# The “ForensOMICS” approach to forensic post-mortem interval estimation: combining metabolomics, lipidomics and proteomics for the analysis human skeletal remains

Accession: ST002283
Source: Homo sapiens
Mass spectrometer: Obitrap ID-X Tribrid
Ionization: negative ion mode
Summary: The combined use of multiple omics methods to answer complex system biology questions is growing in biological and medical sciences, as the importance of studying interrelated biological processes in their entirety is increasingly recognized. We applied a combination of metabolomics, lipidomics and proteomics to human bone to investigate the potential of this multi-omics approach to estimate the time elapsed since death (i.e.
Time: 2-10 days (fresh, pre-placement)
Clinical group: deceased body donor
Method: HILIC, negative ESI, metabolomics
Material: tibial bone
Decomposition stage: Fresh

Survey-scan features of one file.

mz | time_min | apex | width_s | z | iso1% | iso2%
667.514 | 6.81 | 9.6e4 | 5 | 1 | 32 | -
879.655 | 6.81 | 9.5e4 | 27 | - | - | -
771.576 | 6.81 | 8.3e4 | 6 | 1 | 62 | -
1016.740 | 6.81 | 5.3e4 | 19 | - | - | -
1151.902 | 6.81 | 4.5e4 | 8 | - | - | -
902.641 | 6.81 | 4.3e4 | 15 | - | - | -
1047.771 | 6.81 | 4.3e4 | 8 | - | - | -
689.554 | 6.82 | 1.2e5 | 5 | 1 | 39 | -
877.640 | 6.82 | 1.0e5 | 31 | 1 | 75 | -
885.605 | 6.82 | 9.5e4 | 6 | 1 | 54 | -
812.548 | 6.82 | 9.2e4 | 5 | 1 | 54 | -
960.682 | 6.82 | 8.9e4 | 25 | - | - | -
734.532 | 6.82 | 7.2e4 | 5 | 1 | 44 | -
953.540 | 6.82 | 6.5e4 | 6 | 1 | 51 | -
969.693 | 6.82 | 5.7e4 | 11 | - | - | -
777.548 | 6.83 | 9.0e4 | 5 | 1 | 37 | -
1033.710 | 6.83 | 6.5e4 | 14 | - | - | -
869.646 | 6.83 | 5.2e4 | 6 | - | - | -
778.590 | 6.84 | 1.1e5 | 6 | - | - | -
739.550 | 6.84 | 9.1e4 | 4 | - | - | -
799.532 | 6.84 | 8.2e4 | 6 | 1 | 50 | -
879.536 | 6.84 | 7.6e4 | 7 | 1 | 81 | -
1137.891 | 6.84 | 6.4e4 | 5 | 1 | 68 | -
890.639 | 6.84 | 5.4e4 | 9 | - | - | -
877.596 | 6.84 | 5.2e4 | 8 | - | - | -
915.651 | 6.84 | 5.0e4 | 17 | - | - | -
983.680 | 6.84 | 4.9e4 | 9 | - | - | -
488.322 | 6.84 | 4.3e4 | 19 | - | - | -
810.577 | 6.84 | 4.3e4 | 5 | - | - | -
885.553 | 6.85 | 1.8e5 | 6 | 1 | 39 | -
905.669 | 6.85 | 9.0e4 | 17 | 1 | 80 | -
941.592 | 6.85 | 5.8e4 | 7 | 1 | 64 | -
741.549 | 6.85 | 4.3e4 | 5 | - | - | -
863.564 | 6.85 | 3.8e4 | 5 | - | - | -
1049.706 | 6.86 | 8.0e4 | 11 | 1 | 68 | -
1049.782 | 6.86 | 6.0e4 | 19 | - | - | -
911.620 | 6.86 | 5.8e4 | 5 | - | - | -
947.524 | 6.86 | 4.1e4 | 5 | 1 | 73 | -
648.480 | 6.87 | 2.1e5 | 6 | 1 | 41 | -
757.560 | 6.87 | 9.2e4 | 15 | - | - | -
